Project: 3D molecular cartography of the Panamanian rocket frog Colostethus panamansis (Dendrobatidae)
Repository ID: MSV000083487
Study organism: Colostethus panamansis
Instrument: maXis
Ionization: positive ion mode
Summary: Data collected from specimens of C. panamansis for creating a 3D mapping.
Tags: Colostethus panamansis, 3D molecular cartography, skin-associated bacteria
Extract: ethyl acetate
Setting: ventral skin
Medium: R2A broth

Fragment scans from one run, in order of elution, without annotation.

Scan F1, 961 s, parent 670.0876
strong (>30%): 152.0564 622.0262
medium (5-30%): 101.0663 112.0913 126.0556 164.1106 169.0952 332.9765 339.1628 357.1679 450.2043 451.6537 467.1373 518.2417 528.4844 539.9929 546.7484 556.2701 576.0791 577.8792 612.2144 652.6263

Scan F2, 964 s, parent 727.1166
strong (>30%): 152.0560 364.0666
medium (5-30%): 153.0577 365.0611 622.0245

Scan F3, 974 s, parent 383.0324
strong (>30%): 152.0575 174.0373 287.9823 305.9907
medium (5-30%): 120.0878 120.9659 129.1008 153.0362 164.0512 190.9552 208.1093 209.0970 307.9967 337.1848 340.1546 343.1532 348.0023 363.9375 374.6994 375.1829 381.2150 381.2856

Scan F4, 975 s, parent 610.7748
strong (>30%): 152.0567
medium (5-30%): 149.0578 153.0522 190.0593 288.0382 378.0620 414.1531 414.9281 427.1852 456.9612 468.0080 479.4908 481.2262 491.0259 497.9797 507.2338 520.4672 543.2434 561.4890 574.0251 585.6541 606.9639

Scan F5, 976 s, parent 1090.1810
strong (>30%): 152.0553 364.0652
medium (5-30%): 365.0666 386.0411 727.1384 728.1262
weak (<5%): 152.0916 324.0580 697.3171 925.4141 1077.3470

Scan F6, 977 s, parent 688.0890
strong (>30%): 152.0570
medium (5-30%): 153.0620 179.1172 254.0863 314.1113 364.0629 640.6628
weak (<5%): 161.0618 273.1480 495.2567 527.0747 550.4501 572.7512 610.4901 619.2867

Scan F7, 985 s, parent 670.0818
strong (>30%): 152.0553 347.0234 622.0274
medium (5-30%): 97.0317 112.0525 153.0561 230.0650 234.0314 236.0833 348.0375 349.0165 351.1023 365.0297 382.8283 420.0667 513.8370 537.9335 579.7599 601.2651 623.0422 623.8716 667.7863

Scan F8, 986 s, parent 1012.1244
strong (>30%): 152.0553 364.0657
medium (5-30%): 347.0327 365.0731 366.0758 370.1012 386.0506 556.9865 687.0244 688.0401 1008.0986
weak (<5%): 153.1303 186.0766 255.0881 332.1312 568.7894 689.1066 699.5578 727.2886 732.0805 766.0126

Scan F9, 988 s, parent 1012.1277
strong (>30%): 152.0560 364.0669
medium (5-30%): 243.0282 347.0266 365.0744 653.8798 687.0219 688.0128
weak (<5%): 315.0244 359.1539 370.1846 386.0326 538.1711 556.0352 589.1475 630.8120 688.1973 956.8504

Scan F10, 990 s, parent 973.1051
strong (>30%): 97.0281 325.0424
medium (5-30%): 150.0647 152.0546 195.9881 213.0203 326.0441 347.0231 349.1086 364.0576 421.1971 426.9879 575.4601 649.0796 652.3779 687.0401 715.5228 847.9734 889.8270
weak (<5%): 234.9958 258.1539 756.7283

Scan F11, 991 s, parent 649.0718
strong (>30%): 97.0273 325.0419
medium (5-30%): 97.0568 136.0618 213.0209 227.0702 228.0732 249.0570 259.0731 324.9298 410.8367 460.6986 464.2119 498.7388 533.9994 543.7418 545.0066 561.7298 570.4780 575.2746 579.2757 583.0070

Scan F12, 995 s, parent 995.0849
strong (>30%): 347.0252
medium (5-30%): 152.0557 348.0304 348.0606 671.0604 672.0493
weak (<5%): 537.9376 687.0033

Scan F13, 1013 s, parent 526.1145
strong (>30%): 152.0571 194.0650
medium (5-30%): 112.0506 117.0541 135.0260 136.0647 142.9342 147.1173 153.0595 176.0586 190.9228 249.0164 260.0809 296.0807 297.9372 313.9695 314.1104 314.8726 335.1598 387.9792 446.1945 482.7125

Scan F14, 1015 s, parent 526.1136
strong (>30%): 152.0566 314.1100
medium (5-30%): 129.0505 132.0654 153.0527 194.0681 202.0690 213.0247 230.0702 278.0841 296.0998 315.1214 321.0655 379.1631 390.0261 421.1884 427.6985 507.5675
weak (<5%): 97.0226 127.0387 178.0763 442.6937

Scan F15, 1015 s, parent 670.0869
strong (>30%): 152.0567 622.0278
medium (5-30%): 97.0304 112.0413 153.0572 176.9944 177.0807 193.0594 347.0257 420.0776 472.4592 501.9826 585.7589 607.2639 623.0345
weak (<5%): 113.0470 300.1213 429.9541 464.0970 611.0242 651.0186 668.0877

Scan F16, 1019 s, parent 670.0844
strong (>30%): 152.0554 622.0261
medium (5-30%): 112.0488 136.0633 153.0436 176.9970 398.1436 465.1729 530.2521 540.0084 556.0994 623.0307 625.5401 643.0125
weak (<5%): 291.9358 307.0317 372.9203 457.9492 503.5404 534.2325 558.0154 642.6241

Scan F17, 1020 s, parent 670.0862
strong (>30%): 152.0573 622.0249 623.0216
medium (5-30%): 112.0492 153.0522 164.9196 210.9466 253.0082 272.1733 286.0547 354.8717 420.0720 431.4366 455.9857 473.8466 492.8816 533.9982 540.0018 565.5096 621.8491 622.1810 624.0193

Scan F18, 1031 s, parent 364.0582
strong (>30%): 152.0560 153.0422
medium (5-30%): 105.9355 108.9530 130.0894 136.0588 136.9344 174.9972 179.1251 183.0002 210.1218 222.0491 255.0943 261.0894 316.0027 326.8549 356.8279
weak (<5%): 164.0389 188.9820 245.9748 315.1752 342.1447

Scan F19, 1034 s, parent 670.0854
strong (>30%): 152.0562 622.0317
medium (5-30%): 97.0284 111.0428 112.0480 130.0871 135.0291 171.0811 247.9241 257.0562 278.8596 295.0911 347.0289 421.0735 463.5681 474.5223 530.2479 540.0045 551.5049 557.4348 577.9841 623.0283

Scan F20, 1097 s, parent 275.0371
strong (>30%): 109.0279 127.0371 155.0361 183.0269
medium (5-30%): 97.0259 97.0668 106.9654 110.0302 111.0442 136.0350 137.0233 150.8061 151.0022 165.0174 167.0467 168.1401 169.0166 170.9162 173.0471 193.0140 204.9342 211.0265

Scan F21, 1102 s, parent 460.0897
strong (>30%): 112.0529 136.0602 152.0557
medium (5-30%): 110.0709 113.0352 116.0707 129.1003 153.0410 162.0541 178.0188 185.0995 197.1253 209.0914 221.0143 350.9331 355.2666 360.1897 366.2615 369.6647 378.9628 440.1896 441.9135

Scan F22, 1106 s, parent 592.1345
strong (>30%): 152.0547
medium (5-30%): 97.0260 102.0581 112.0720 125.9606 138.0623 148.0610 153.0344 153.0655 162.0188 179.0301 187.1108 229.0861 244.1300 265.0971 265.8398 273.0689 314.1088 354.1048 356.1598 390.9102 446.2351

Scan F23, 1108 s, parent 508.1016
strong (>30%): 152.0578 296.0988 297.1049
medium (5-30%): 99.0082 115.0396 120.0800 123.0816 131.0339 204.0506 218.0715 232.0773 242.0651 254.1258 278.0943 298.1160 313.1119 314.1078 336.1697 341.1025 364.1842 418.1191 444.3522

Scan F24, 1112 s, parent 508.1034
strong (>30%): 152.0567 296.1005
medium (5-30%): 98.9885 136.0326 144.0643 153.0563 156.0622 178.0190 179.1190 188.0594 196.0203 200.0683 201.1203 202.1064 225.0615 248.1444 297.1087 303.8921 364.1924 438.1362 447.2047 489.1722

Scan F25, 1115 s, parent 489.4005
strong (>30%): 444.3494
medium (5-30%): 105.0013 109.0248 110.0720 111.0810 133.0408 152.0576 154.0892 217.0942 226.1185 238.0751 238.9981 244.0982 248.1435 268.0991 296.0886 308.0575 345.0771 379.1359 426.3365 445.3447 446.3482

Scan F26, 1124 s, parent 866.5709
strong (>30%): 563.5021 564.5050
medium (5-30%): 133.0631 135.1136 152.0699 188.0936 213.0188 220.0367 232.0478 286.0685 304.0733 304.1087 341.1761 373.0181 465.2065 539.1565 565.5203 622.0327 622.0942 782.5071 830.5524 848.5817

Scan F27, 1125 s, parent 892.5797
strong (>30%): 589.5228 590.5306
medium (5-30%): 119.1214 140.0691 152.0735 181.0909 188.1017 206.0938 220.0358 304.0783 312.2420 318.0883 326.0656 336.0970 402.1234 489.1874 530.0931 591.5172 597.3502
weak (<5%): 240.9177 456.1876 527.1248

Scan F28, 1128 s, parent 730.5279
strong (>30%): 589.5195 590.5267
medium (5-30%): 109.1006 111.1143 195.1145 251.2403 265.2552 294.2800 325.2607 339.2928 591.5401 592.5302
weak (<5%): 97.1026 132.1074 233.0268 247.2498

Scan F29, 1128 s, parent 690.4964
strong (>30%): 549.4881 550.4916
medium (5-30%): 109.1011 120.9656 219.2042 237.2133 239.2426 280.2666 311.2613 551.5056
weak (<5%): 102.0519 121.0974 135.1149 137.0602 182.0894 236.0975 305.9698 331.1962 353.0288 428.1404 446.2454 465.9679

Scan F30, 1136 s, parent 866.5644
strong (>30%): 563.5041 564.5098
medium (5-30%): 188.0910 239.2422 565.5073 782.5336
weak (<5%): 112.0859 866.5709

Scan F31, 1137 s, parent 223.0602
strong (>30%): 190.9983 207.0350 209.0098
medium (5-30%): 107.0644 121.0621 147.0107 163.1170 193.0455 203.0534 209.0457 214.9811

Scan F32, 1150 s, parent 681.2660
strong (>30%): 681.2722
medium (5-30%): 115.0786 192.1187 591.2701 592.2794 635.2712
weak (<5%): 119.0868 137.0566 164.0466 173.0811 185.0840 197.1266 199.0925 252.0584 281.1087 290.9877 304.1317 327.0897 337.2315 442.0973 636.2822 637.1011

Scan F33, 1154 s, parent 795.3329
strong (>30%): 795.3370
medium (5-30%): 705.3608
weak (<5%): 103.1153 117.0834 190.0498 197.0816 222.1165 287.1527 399.2192 439.0681 487.1593 659.3258 675.2171 705.4152 706.3585 707.3476 749.3190 749.3580 750.2032 750.3525 752.1215 793.5549

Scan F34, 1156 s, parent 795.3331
strong (>30%): 795.3343
medium (5-30%): 97.0284 173.0908 175.1136 218.0599 238.1095 249.1362 252.0536 287.1415 333.0533 334.0480 382.2739 386.0684 415.2290 437.2124 439.2264 466.3243 473.3330 705.3533 706.3345 707.7562 747.2983

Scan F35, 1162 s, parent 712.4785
strong (>30%): 575.5027
medium (5-30%): 111.0798 120.9664 121.0995 123.1181 164.0026 237.2253 265.2510 280.2632 549.4888 571.4717 669.4481 712.4818
weak (<5%): 95.0841 219.2085 576.5030

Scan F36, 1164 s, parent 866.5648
strong (>30%): 563.5046 564.5084
medium (5-30%): 188.0919 220.0385 565.5114
weak (<5%): 286.0654 782.5272

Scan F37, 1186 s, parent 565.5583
strong (>30%): 282.2801 310.3116
medium (5-30%): 135.0754 193.0427 195.0527 220.9986 281.2957 283.2823 284.2947 297.9191 299.3114 299.3416 299.9440 309.3290 311.3110 311.3769 327.3372 328.3350 388.1928 427.1350 563.3723 563.4015

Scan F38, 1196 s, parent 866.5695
strong (>30%): 563.5032 564.5063
medium (5-30%): 188.0878 220.0350 239.2361 304.0766 565.5134 782.5480
weak (<5%): 783.5335

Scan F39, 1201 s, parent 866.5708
strong (>30%): 563.5022
medium (5-30%): 169.1961 206.0997 239.2341 564.5086 565.5082 863.5688
weak (<5%): 96.0888 134.9799 142.0966 240.1218 267.0326 274.2826 532.2892 580.3149 830.5673

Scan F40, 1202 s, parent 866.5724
strong (>30%): 563.5012 564.5016
medium (5-30%): 111.0844 137.0555 170.0850 206.1006 263.2436 268.0522 286.0698 304.0743 325.2796 437.1470 490.3641 563.0471 565.5083 782.5201 783.5352 863.0588 863.6005 864.5687
weak (<5%): 282.2776 464.0730

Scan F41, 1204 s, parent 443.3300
strong (>30%): 443.3354
medium (5-30%): 107.0479 125.0956 127.1101 137.0589 151.1450 179.0876 209.1199 239.1543 250.1339 251.0334 268.0596 296.1432 335.1506 341.1910 384.1257 396.2578 441.3108
weak (<5%): 213.0996 324.1954 353.1063 359.0658

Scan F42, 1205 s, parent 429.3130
strong (>30%): 429.3171
medium (5-30%): 427.2991
weak (<5%): 111.0471 113.0528 154.9676 176.0665 187.0321 231.0267 234.9489 249.0453 263.0039 270.0381 271.1664 294.9382 312.1138 319.2581 352.1347 353.1178 365.0011 371.1587 382.2296 427.3408

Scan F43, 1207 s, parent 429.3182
strong (>30%): 429.3168
medium (5-30%): 95.0884 140.0643 157.1349 173.0755 174.1146 177.0046 183.0228 231.0863 259.1271 282.0666 296.2795 297.1418 298.1642 313.1863 330.1178 339.2202 341.0927 371.1569 379.1646 383.2155 427.3059

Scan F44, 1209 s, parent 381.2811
strong (>30%): 291.1686 336.2235 381.2860
medium (5-30%): 146.9987 154.0739 180.1061 180.9927 190.1203 225.1596 234.1138 235.1043 237.1557 265.1650 279.1562 279.1915 292.1804 306.2133 318.2349 320.1724 322.2033 323.1387 337.2265

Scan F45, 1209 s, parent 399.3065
strong (>30%): 399.3047
medium (5-30%): 132.9852 142.9355 291.1687 336.2202 338.2190 397.2867
weak (<5%): 100.0764 101.0651 134.9973 156.0060 157.0390 179.0941 182.1156 234.0343 264.9995 273.1392 296.2899 299.2262 307.1399 329.9794 333.2733

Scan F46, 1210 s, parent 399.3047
strong (>30%): 399.3075
medium (5-30%): 107.0086 156.1451 169.0182 191.1251 205.0060 236.1136 241.1245 285.0255 291.1618 336.2266 337.2424
weak (<5%): 189.0893 229.1033 237.0239 263.1047 296.1941 309.1728 329.1969 388.0954 397.2787

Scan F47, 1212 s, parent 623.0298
strong (>30%): 393.9722 477.9908 540.0029 558.0156 623.0293
medium (5-30%): 125.9921 158.9626 216.9199 226.9521 289.9415 290.9350 331.9538 333.9477 351.9547 353.9497 413.9688 414.9705 415.9707 455.9788 476.0061 541.0150 620.4257

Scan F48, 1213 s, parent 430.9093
strong (>30%): 158.9638 226.9531
medium (5-30%): 132.9826 159.0047 159.9672 161.0186 164.9236 164.9996 176.0666 176.9732 227.9528 233.0232 233.0518 237.1422 371.1659 384.2324 428.3023 429.2413 429.3159
weak (<5%): 123.0929 294.2221 429.2006

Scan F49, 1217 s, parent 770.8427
strong (>30%): 226.9500
medium (5-30%): 158.9649 362.9247 430.9128

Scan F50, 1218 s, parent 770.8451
strong (>30%): 226.9507
medium (5-30%): 158.9637 294.9394 362.9264 430.9137

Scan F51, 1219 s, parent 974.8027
strong (>30%): 226.9500 362.9265 430.9123 566.8850
medium (5-30%): 158.9629 294.9371 363.9276 431.9190 498.9006 634.8813 702.8633

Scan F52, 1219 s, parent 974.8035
strong (>30%): 226.9501 362.9245 430.9135
medium (5-30%): 158.9645 294.9410 431.9170 498.8972 566.8889 634.8741 702.8719
weak (<5%): 567.8871

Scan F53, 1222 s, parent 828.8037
strong (>30%): 216.9216 226.9490 352.9006
medium (5-30%): 158.9632 200.9554 218.9169 227.9507 284.9083 354.8936 362.9230 420.8834 421.8922 422.8824 430.9103 488.8710 490.8691 556.8726 760.4766 761.4761 762.4951
weak (<5%): 282.9666 336.9405

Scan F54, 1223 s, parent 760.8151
strong (>30%): 216.9211 226.9484
medium (5-30%): 158.9616 218.9179 352.8953 354.8922 362.9237 420.8845 422.8752 488.8644
weak (<5%): 167.9789 175.0313 200.9576 216.0990 242.9258 430.9043 435.1798 474.1407

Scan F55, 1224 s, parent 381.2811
strong (>30%): 291.1715 336.2255 381.2860
medium (5-30%): 112.0747 126.0862 157.1308 166.0862 168.0991 180.1053 206.1178 234.1097 236.1285 263.1418 279.1708 292.1704 337.2256
weak (<5%): 132.9873 178.0811 242.9237 293.0745 293.1873 306.2178

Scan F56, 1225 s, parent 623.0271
strong (>30%): 216.9235 226.9524 477.9890 540.0021 558.0118 623.0344
medium (5-30%): 158.9636 204.9752 288.9286 331.9529 333.9404 351.9710 373.9840 393.9693 395.9666 413.9785 415.9734 416.9666 455.9850 475.9948 541.0106 621.4058

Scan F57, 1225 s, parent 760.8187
strong (>30%): 226.9513
medium (5-30%): 140.0635 158.9620 200.9506 214.9907 216.9216 218.9161 227.9534 284.8981 294.9402 352.9024 354.8926 362.9202 420.8753 422.8727 758.0123
weak (<5%): 161.0115 216.0760 223.0694 232.9216 327.2370 410.8795

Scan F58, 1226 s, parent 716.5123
strong (>30%): 575.4991 576.5034 577.5135 578.5156
medium (5-30%): 109.1007 111.1114 120.9623 151.1469 164.0106 226.9453 242.9249 247.2454 265.2524 280.2561 292.8651 308.2947 311.2482 313.2653 549.4879 572.4670 670.4420 713.4945

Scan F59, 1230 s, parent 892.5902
strong (>30%): 589.5189 590.5232
medium (5-30%): 109.1036 119.1236 188.0928 206.0905 220.0401 265.2448 290.0350 326.0648 486.1974 591.5332
weak (<5%): 145.1034 163.1091 458.2637 512.9848 839.5317 874.5764

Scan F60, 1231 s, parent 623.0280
strong (>30%): 477.9861 540.0041 558.0173 623.0309
medium (5-30%): 289.9431 329.9578 331.9541 351.9587 353.9575 393.9714 413.9733 415.9726 455.9883 457.9897 475.9910 541.0076
weak (<5%): 291.9368 333.9473 395.9630 559.0190

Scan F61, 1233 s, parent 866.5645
strong (>30%): 563.5024
medium (5-30%): 111.1149 135.1224 152.0620 220.0341 251.0513 286.9726 313.2701 399.1931 544.4000 564.5073 565.5245 567.1356 587.2980 603.8005 793.3287 813.5463
weak (<5%): 212.0979 260.8913 282.1395 371.1701 581.3192

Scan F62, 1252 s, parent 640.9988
strong (>30%): 143.1221 152.0570 173.0956 201.1223 398.1083 413.1942 413.6967 460.3436 467.2109 485.5498 492.0986 497.7233 573.0879 580.6505 585.4088 589.3064 591.4957 595.2762 602.0154 611.9235 628.2930 637.3568
